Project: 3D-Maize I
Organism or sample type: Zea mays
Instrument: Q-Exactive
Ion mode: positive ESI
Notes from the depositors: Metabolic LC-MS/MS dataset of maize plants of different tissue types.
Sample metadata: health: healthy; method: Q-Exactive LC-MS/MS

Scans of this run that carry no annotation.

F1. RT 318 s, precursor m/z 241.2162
79.0558 : 0.13
81.0714 : 0.81
83.0871 : 0.32
85.0664 : 0.47
85.1028 : 0.08
87.0457 : 0.08
93.0715 : 0.26
95.0872 : 1.00
96.0906 : 0.11
97.1028 : 0.30
99.0822 : 0.19
105.0717 : 0.07
107.0873 : 0.31
109.1029 : 0.83
110.1063 : 0.11
111.1184 : 0.08
113.0979 : 0.18
121.1030 : 0.33
122.1065 : 0.07
123.1187 : 0.47
127.1140 : 0.07
135.1189 : 0.42
136.1223 : 0.06
137.1346 : 0.12
141.1291 : 0.06
149.1348 : 0.37
150.1380 : 0.06
151.1505 : 0.08
163.1507 : 0.13
165.1647 : 0.05
173.1029 : 0.08
179.1824 : 0.08
185.0985 : 0.05
205.1953 : 0.32
206.2003 : 0.05
223.2092 : 0.08

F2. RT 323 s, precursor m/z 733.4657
81.0711 : 0.02
89.0607 : 0.02
134.9833 : 0.04
137.0603 : 0.09
184.0737 : 0.07
189.0908 : 0.03
191.1069 : 0.05
203.1062 : 0.03
204.1152 : 0.18
221.1167 : 0.01
243.1393 : 0.04
247.1342 : 0.03
257.1559 : 0.04
277.1798 : 0.07
301.1771 : 0.06
318.1853 : 0.03
327.1998 : 0.03
341.2095 : 0.06
353.2130 : 0.02
367.2309 : 0.03
371.2251 : 0.03
397.2420 : 0.04
407.2624 : 0.03
423.2577 : 0.04
477.3069 : 0.02
489.3063 : 0.04
491.3144 : 0.06
492.3276 : 0.03
521.3226 : 0.10
522.3403 : 0.03
537.3185 : 0.09
538.3298 : 0.02
589.4481 : 0.05
621.4906 : 0.03
703.4709 : 0.04
733.4652 : 1.00

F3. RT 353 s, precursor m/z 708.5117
327.0775 : 0.10
383.1405 : 0.28
384.1441 : 0.08
439.2030 : 0.55
440.2065 : 0.18
495.2656 : 1.00
496.2691 : 0.39
497.2718 : 0.05
551.3282 : 0.50
552.3314 : 0.23
607.3907 : 0.48
608.3939 : 0.26
609.3979 : 0.03
663.4531 : 0.39
664.4567 : 0.23
665.4598 : 0.04

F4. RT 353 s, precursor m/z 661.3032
109.1029 : 0.03
125.0613 : 0.03
163.1117 : 0.08
181.1221 : 0.05
221.1573 : 0.04
327.0771 : 0.17
383.1404 : 0.37
439.2033 : 0.58
459.2164 : 0.39
460.2208 : 0.21
461.2294 : 0.07
473.2334 : 0.67
474.2361 : 0.27
475.2443 : 0.05
487.2491 : 0.30
488.2546 : 0.14
495.1972 : 0.04
495.2656 : 1.00
503.2545 : 0.04
515.2443 : 0.39
516.2473 : 0.20
517.2606 : 0.03
547.2713 : 0.13
548.2737 : 0.07
551.3284 : 0.52
575.2652 : 0.68
576.2689 : 0.31
577.2741 : 0.07
601.2783 : 0.09
602.2863 : 0.05
607.3911 : 0.34
661.3025 : 0.58

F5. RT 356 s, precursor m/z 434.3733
83.0864 : 0.03
85.0661 : 0.08
89.0611 : 0.03
93.0710 : 0.06
95.0869 : 0.09
109.0663 : 0.16
109.1024 : 0.03
119.0871 : 0.08
121.1022 : 0.05
123.0814 : 0.03
135.0824 : 0.06
145.1029 : 0.07
149.0253 : 0.06
150.0673 : 0.22
151.0754 : 1.00
152.0816 : 0.12
155.0722 : 0.09
156.0747 : 0.04
157.1028 : 0.03
164.0855 : 0.03
165.0925 : 0.03
191.1094 : 0.26
192.1117 : 0.04
221.1560 : 0.05
283.2640 : 0.11
416.3648 : 0.92
417.3689 : 0.39
418.3763 : 0.03

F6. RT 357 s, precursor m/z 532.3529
81.0712 : 0.10
89.0069 : 0.06
95.0870 : 0.09
107.0867 : 0.03
109.1028 : 0.08
115.0227 : 0.06
121.1029 : 0.08
123.1182 : 0.03
133.1023 : 0.03
135.1187 : 0.06
143.0179 : 0.21
149.1339 : 0.03
197.0388 : 0.08
243.2119 : 0.04
261.2209 : 0.18
291.0774 : 0.28
292.0871 : 0.04
347.1402 : 0.54
348.1436 : 0.10
363.1774 : 0.03
403.2031 : 1.00
404.2061 : 0.28
459.2653 : 0.52
460.2686 : 0.19
515.3284 : 0.40
516.3313 : 0.17
517.3419 : 0.03

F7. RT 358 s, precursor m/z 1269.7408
547.2703 : 0.18
548.2737 : 0.08
607.2913 : 1.00
608.2943 : 0.38
609.2947 : 0.03

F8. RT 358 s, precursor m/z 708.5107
327.0775 : 0.10
383.1404 : 0.28
384.1441 : 0.08
439.2031 : 0.52
440.2063 : 0.19
495.2657 : 1.00
496.2690 : 0.42
497.2724 : 0.07
551.3282 : 0.49
552.3318 : 0.23
553.3347 : 0.04
607.3909 : 0.48
608.3941 : 0.26
609.3978 : 0.05
663.4531 : 0.37
664.4568 : 0.26
665.4596 : 0.05

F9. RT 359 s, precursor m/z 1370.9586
327.0774 : 0.04
383.1403 : 0.17
384.1441 : 0.04
439.2030 : 0.44
440.2066 : 0.10
495.2656 : 1.00
496.2688 : 0.29
551.3280 : 0.56
552.3315 : 0.19
607.3908 : 0.53
608.3938 : 0.21
663.4531 : 0.80
664.4565 : 0.36
665.4597 : 0.03
708.5107 : 0.08
709.5143 : 0.04

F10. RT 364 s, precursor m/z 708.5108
327.0775 : 0.11
383.1402 : 0.31
384.1436 : 0.09
439.2029 : 0.61
440.2061 : 0.21
495.2654 : 1.00
496.2688 : 0.42
497.2721 : 0.06
551.3279 : 0.53
552.3315 : 0.25
553.3350 : 0.03
607.3906 : 0.50
608.3937 : 0.26
609.3969 : 0.04
663.4529 : 0.42
664.4563 : 0.24
665.4590 : 0.05

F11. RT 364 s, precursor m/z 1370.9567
327.0765 : 0.04
383.1402 : 0.16
439.2028 : 0.42
440.2063 : 0.12
495.2654 : 1.00
496.2691 : 0.28
551.3279 : 0.56
552.3315 : 0.18
607.3909 : 0.52
608.3937 : 0.19
663.4531 : 0.86
664.4567 : 0.34
665.4631 : 0.03
708.5092 : 0.08
709.5105 : 0.03

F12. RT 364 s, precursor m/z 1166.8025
327.0812 : 0.05
383.1402 : 0.17
384.1501 : 0.06
439.2030 : 0.49
440.2070 : 0.12
495.1992 : 0.04
495.2655 : 1.00
496.2682 : 0.30
551.3276 : 0.53
552.3315 : 0.21
607.3910 : 0.50
608.3965 : 0.21
663.4532 : 0.74
664.4557 : 0.35
708.5219 : 0.07
709.5254 : 0.03

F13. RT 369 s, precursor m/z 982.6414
79.0552 : 0.09
81.0712 : 0.28
85.0296 : 0.05
91.0405 : 0.04
93.0710 : 0.18
95.0869 : 0.29
97.0295 : 0.07
105.0715 : 0.07
107.0868 : 0.16
109.1026 : 0.21
119.0865 : 0.07
121.1026 : 0.19
123.1179 : 0.07
131.0865 : 0.06
133.1026 : 0.11
135.1175 : 0.05
145.1022 : 0.08
147.1181 : 0.08
159.1186 : 0.06
160.9753 : 0.04
167.0573 : 0.05
170.9941 : 0.05
173.1341 : 0.07
177.8418 : 0.05
241.1115 : 0.04
243.2139 : 0.06
244.2171 : 0.04
261.2252 : 0.10
264.1890 : 0.05
335.2583 : 1.00
336.2643 : 0.15
397.9131 : 0.05
595.4790 : 0.06
613.4880 : 0.07
614.4962 : 0.05
839.5617 : 0.05

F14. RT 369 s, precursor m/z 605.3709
85.0766 : 1.00
86.0799 : 0.04
87.0446 : 0.05
131.0833 : 0.14
177.1273 : 0.11
207.1015 : 0.07
263.1687 : 0.06

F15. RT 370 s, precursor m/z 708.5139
81.0712 : 0.05
93.0712 : 0.03
95.0859 : 0.05
109.1027 : 0.03
121.1025 : 0.03
134.9836 : 0.05
327.0773 : 0.10
383.1403 : 0.31
384.1509 : 0.08
439.2030 : 0.63
440.2064 : 0.21
495.1626 : 0.03
495.1974 : 0.04
495.2654 : 1.00
496.2690 : 0.46
497.2720 : 0.06
551.3281 : 0.54
552.3313 : 0.25
553.3354 : 0.05
595.4711 : 0.05
597.4879 : 0.08
607.3908 : 0.55
608.3944 : 0.28
609.3975 : 0.05
663.4531 : 0.43
664.4559 : 0.26
665.4727 : 0.04

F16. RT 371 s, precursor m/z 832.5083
83.0861 : 0.05
85.0774 : 0.03
97.1026 : 0.04
111.1183 : 0.03
194.0811 : 0.06
204.0688 : 0.04
313.1237 : 0.04
313.2732 : 0.09
323.1028 : 0.05
335.2642 : 0.04
355.1302 : 0.04
388.1719 : 0.03
406.1757 : 0.07
416.1627 : 0.05
434.1735 : 0.07
444.1561 : 0.12
445.1656 : 0.03
462.1654 : 0.27
463.1683 : 0.07
472.1487 : 0.04
486.1668 : 0.07
490.1609 : 0.20
491.1649 : 0.05
504.1750 : 0.05
508.1836 : 0.03
522.1870 : 1.00
523.1902 : 0.30
524.1929 : 0.04

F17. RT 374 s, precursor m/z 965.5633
190.1094 : 0.19
192.1270 : 0.38
239.1202 : 0.10
251.1201 : 0.09
252.1299 : 0.09
267.1173 : 0.76
268.1194 : 0.12
279.1119 : 0.54
280.1206 : 0.14
282.1397 : 0.08
283.1469 : 0.08
295.1075 : 0.94
296.1177 : 0.29
299.1064 : 0.21
327.0975 : 0.66
345.1126 : 0.12
355.0945 : 0.10
373.1081 : 0.09
387.1226 : 0.12
425.1833 : 0.07
577.2128 : 0.08
595.2258 : 0.12
605.2173 : 0.12
623.2278 : 0.35
624.2217 : 0.12
632.2709 : 0.06
637.2460 : 0.11
655.2493 : 0.28
656.2527 : 0.08
687.2693 : 1.00
688.2812 : 0.34

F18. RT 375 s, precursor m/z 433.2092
83.0503 : 0.04
87.0450 : 0.04
101.0608 : 0.04
111.0454 : 0.11
127.0763 : 0.04
129.0560 : 0.05
155.0701 : 1.00
156.0757 : 0.10
173.0808 : 0.22
199.0975 : 0.03
217.1103 : 0.15
389.1820 : 0.06
433.2068 : 0.33

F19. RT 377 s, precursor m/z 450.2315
81.0707 : 0.04
83.0866 : 0.03
95.0868 : 0.03
111.0457 : 0.12
129.0559 : 0.04
155.0702 : 1.00
156.0757 : 0.11
173.0834 : 0.20
217.1070 : 0.17
225.0933 : 0.03
389.1890 : 0.10
405.3752 : 0.03
433.2065 : 0.79
433.4121 : 0.03
434.2106 : 0.24

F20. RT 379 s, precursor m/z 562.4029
85.0770 : 0.06
251.0464 : 0.20
307.1092 : 0.48
308.1181 : 0.11
363.1718 : 1.00
364.1762 : 0.24
419.2343 : 0.44
420.2441 : 0.10
475.2965 : 0.40
476.3009 : 0.19

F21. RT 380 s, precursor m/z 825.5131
79.0554 : 0.02
81.0712 : 0.08
85.0297 : 0.09
87.0449 : 0.02
91.0555 : 0.03
95.0867 : 0.04
101.0245 : 0.02
109.0295 : 0.03
109.1024 : 0.02
119.0872 : 0.02
121.1025 : 0.03
127.0397 : 0.06
136.8335 : 0.02
184.0732 : 0.24
262.2532 : 0.27
280.2695 : 0.02
302.1238 : 0.02
335.2629 : 0.02
355.8186 : 0.02
547.2872 : 0.35
548.3022 : 0.11
628.6067 : 0.04
825.5114 : 1.00

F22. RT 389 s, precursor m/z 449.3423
81.0712 : 0.08
83.0861 : 0.14
95.0870 : 0.09
97.1026 : 0.10
109.1024 : 0.07
111.0454 : 0.08
111.1183 : 0.03
137.1339 : 0.03
149.1336 : 0.03
155.0702 : 1.00
156.0757 : 0.09
171.0826 : 0.10
173.0808 : 0.27
187.0756 : 0.36
197.0989 : 0.08
199.0770 : 0.03
213.0941 : 0.09
217.1074 : 0.18
221.0979 : 0.06
223.1143 : 0.04
225.0941 : 0.12
225.1289 : 0.03
227.1105 : 0.08
235.1147 : 0.03
241.1254 : 0.03
253.1228 : 0.14
389.1812 : 0.14
433.2064 : 0.97
434.2103 : 0.18
449.3416 : 0.24

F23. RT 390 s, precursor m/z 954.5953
79.0556 : 0.06
81.0713 : 0.43
85.0297 : 0.08
91.0401 : 0.10
91.0554 : 0.06
93.0713 : 0.34
95.0870 : 0.39
97.0295 : 0.06
105.0714 : 0.07
107.0871 : 0.22
109.1022 : 0.10
119.0865 : 0.16
121.1022 : 0.13
131.0871 : 0.07
133.1022 : 0.21
135.1185 : 0.14
147.1185 : 0.10
149.1341 : 0.07
173.1340 : 0.08
175.1492 : 0.07
178.1104 : 0.08
179.1313 : 0.07
261.2240 : 0.19
335.2582 : 1.00
336.2643 : 0.12
337.2776 : 0.08
371.1161 : 0.06
391.3984 : 0.07
547.2388 : 0.08
569.2151 : 0.06
595.4789 : 0.11
601.2493 : 0.08
607.2635 : 0.08
613.4913 : 0.07
894.5529 : 0.07
954.5956 : 0.08

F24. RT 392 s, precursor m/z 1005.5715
81.0711 : 0.04
97.0296 : 0.04
121.1021 : 0.03
259.0865 : 0.03
347.1004 : 0.04
421.1380 : 0.05
497.3155 : 0.04
519.3027 : 0.06
659.3767 : 0.12
681.3579 : 0.18
937.5825 : 1.00
938.5885 : 0.64
939.6078 : 0.13

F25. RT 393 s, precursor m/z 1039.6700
79.0553 : 0.04
81.0348 : 0.04
119.0867 : 0.05
121.1029 : 0.05
126.1038 : 0.09
133.1022 : 0.05
157.1026 : 0.04
193.1235 : 0.07
258.7350 : 0.04
259.1017 : 0.04
308.0468 : 0.04
427.1976 : 0.09
485.2378 : 0.11
534.3565 : 0.05
647.6012 : 0.05
746.0446 : 0.05
761.4442 : 0.56
762.4660 : 0.22
1039.6675 : 1.00

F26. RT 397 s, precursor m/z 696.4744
91.9290 : 0.05
167.1318 : 0.05
287.1054 : 0.04
327.0844 : 0.20
381.1306 : 0.16
383.1403 : 0.47
384.1506 : 0.07
437.1873 : 0.30
438.2018 : 0.07
439.2029 : 0.67
440.2144 : 0.21
455.2068 : 0.18
493.2506 : 0.31
494.2592 : 0.13
495.2740 : 0.26
496.2782 : 0.08
511.2612 : 1.00
512.2632 : 0.37
513.2799 : 0.05
549.3214 : 0.15
551.3382 : 0.09
567.3223 : 0.64
568.3292 : 0.31
605.3864 : 0.07
623.3862 : 0.94
624.3865 : 0.41
662.4491 : 0.06
679.4500 : 0.76
680.4526 : 0.52
681.4623 : 0.06

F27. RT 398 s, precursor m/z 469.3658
95.0866 : 0.06
109.1026 : 0.06
369.1577 : 0.05
469.3641 : 1.00

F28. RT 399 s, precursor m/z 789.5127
79.0556 : 0.01
81.0710 : 0.01
95.0863 : 0.01
121.1024 : 0.01
184.0757 : 0.03
198.9773 : 0.08
199.0240 : 0.02
423.2754 : 0.01
483.3030 : 0.02
489.2898 : 0.02
505.2852 : 0.01
509.3203 : 0.01
510.3214 : 0.02
511.2870 : 0.17
512.3025 : 0.04
520.3077 : 0.01
533.2718 : 0.27
534.2770 : 0.07
613.4792 : 0.07
614.4951 : 0.02
655.5016 : 0.01
789.5117 : 1.00

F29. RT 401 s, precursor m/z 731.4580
79.0555 : 0.04
81.0713 : 0.19
91.0554 : 0.04
93.0713 : 0.10
95.0860 : 0.15
107.0866 : 0.06
109.1027 : 0.08
121.1025 : 0.04
134.9818 : 1.00
451.2249 : 0.04
597.5002 : 0.08
599.5078 : 0.03
601.5200 : 0.06
618.4676 : 0.04
619.4693 : 0.55
620.4722 : 0.34
621.4836 : 0.27

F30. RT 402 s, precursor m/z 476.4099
81.0711 : 0.10
83.0864 : 0.09
85.1025 : 0.11
86.1062 : 0.03
95.0872 : 0.12
97.1023 : 0.05
109.1023 : 0.05
111.1180 : 0.06
137.0613 : 0.06
141.0555 : 0.04
151.0774 : 0.18
165.0564 : 0.05
165.0921 : 0.06
167.0702 : 1.00
168.0762 : 0.13
177.0929 : 0.11
179.0725 : 0.03
181.0871 : 0.10
185.0983 : 0.04
193.0875 : 0.09
203.1089 : 0.05
207.1016 : 0.21
217.1246 : 0.05
221.1207 : 0.04
235.1361 : 0.04
295.2020 : 0.03
347.1815 : 0.03
402.1772 : 0.03
409.3524 : 0.03
413.3460 : 0.04
431.3514 : 0.99
432.3549 : 0.38
433.2131 : 0.03
433.3628 : 0.06
447.3530 : 0.03

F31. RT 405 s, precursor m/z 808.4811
470.1708 : 0.11
498.1650 : 0.30
499.1755 : 0.10
530.1900 : 1.00
531.1932 : 0.33
532.2048 : 0.05
808.4824 : 0.21

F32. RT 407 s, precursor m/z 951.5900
85.0293 : 0.05
97.0298 : 0.03
123.9655 : 0.03
299.8478 : 0.04
351.7010 : 0.04
405.1407 : 0.07
440.1658 : 0.10
519.3026 : 0.06
641.2318 : 0.08
645.2874 : 0.05
651.8126 : 0.03
681.3604 : 0.20
682.3602 : 0.07
768.8687 : 0.04
951.6002 : 1.00

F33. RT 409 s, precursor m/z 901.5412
83.0862 : 0.04
113.1076 : 0.04
124.0886 : 0.05
151.0992 : 0.08
235.0916 : 0.05
253.1364 : 0.09
521.2285 : 0.05
534.2543 : 0.05
535.2408 : 0.07
539.2454 : 0.06
546.2299 : 0.06
547.2402 : 0.09
549.2292 : 0.05
563.2286 : 0.65
564.2480 : 0.21
565.2510 : 0.06
581.2524 : 0.08
591.2334 : 0.10
594.2682 : 0.07
595.2663 : 0.10
607.2678 : 0.05
621.2469 : 0.24
622.2407 : 0.54
623.2488 : 1.00
624.2693 : 0.31
625.2714 : 0.07
656.2284 : 0.06
888.2801 : 0.06

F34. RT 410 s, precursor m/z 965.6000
87.1103 : 0.14
253.0993 : 0.17
281.1329 : 0.60
326.0897 : 0.16
347.1014 : 0.20
356.6913 : 0.15
372.2838 : 0.14
405.1443 : 0.57
523.3289 : 0.26
527.3283 : 0.15
595.2350 : 0.28
655.2523 : 0.17
683.3578 : 1.00
684.3771 : 0.52
685.3892 : 0.76
686.3915 : 0.27
869.8277 : 0.16

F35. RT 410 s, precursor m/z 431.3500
81.0714 : 0.09
83.0505 : 0.09
83.0862 : 0.14
85.1021 : 0.07
87.0450 : 0.06
95.0869 : 0.08
97.1027 : 0.12
109.1023 : 0.07
111.0457 : 0.13
111.1178 : 0.07
123.1186 : 0.04
124.0520 : 0.14
127.0766 : 0.04
137.0610 : 0.04
151.0774 : 0.27
155.0702 : 1.00
165.0567 : 0.08
165.0912 : 0.14
166.0624 : 0.19
167.0703 : 0.90
168.0754 : 0.05
173.0808 : 0.25
177.0936 : 0.11
179.1096 : 0.08
181.0878 : 0.04
189.0931 : 0.08
191.1094 : 0.04
193.0885 : 0.09
203.1090 : 0.08
205.1237 : 0.06
207.1048 : 0.13
217.1099 : 0.14
217.1269 : 0.05
221.1194 : 0.04
389.1887 : 0.08
403.3630 : 0.05

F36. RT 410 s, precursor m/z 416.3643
150.0675 : 0.23
151.0753 : 1.00
152.0804 : 0.14
164.0832 : 0.04
177.0909 : 0.05
191.1065 : 0.28
192.1099 : 0.04
416.3646 : 0.73

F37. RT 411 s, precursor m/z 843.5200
81.0709 : 0.04
109.1025 : 0.03
497.3181 : 0.10
519.2931 : 0.18
520.3001 : 0.04
775.5331 : 1.00
776.5364 : 0.59
777.5486 : 0.11

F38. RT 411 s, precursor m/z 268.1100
87.0446 : 0.42
95.0867 : 0.06
98.9857 : 0.12
101.0612 : 0.55
102.0645 : 0.06
172.0968 : 0.62
173.1021 : 0.06
186.1125 : 1.00
187.1187 : 0.14
208.0974 : 0.06

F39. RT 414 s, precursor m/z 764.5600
81.0711 : 0.01
83.0869 : 0.01
93.0711 : 0.01
95.0866 : 0.02
121.1024 : 0.01
131.0870 : 0.01
158.0827 : 0.01
195.0029 : 0.27
482.3154 : 0.01
528.8389 : 0.01
571.4837 : 0.01
574.5017 : 0.03
575.5118 : 0.04
576.5123 : 0.01
593.4513 : 0.05
764.5635 : 1.00

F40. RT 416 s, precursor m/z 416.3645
150.0676 : 0.23
151.0754 : 1.00
152.0795 : 0.14
164.0831 : 0.05
177.0910 : 0.04
191.1066 : 0.26
192.1100 : 0.05
416.3646 : 0.75
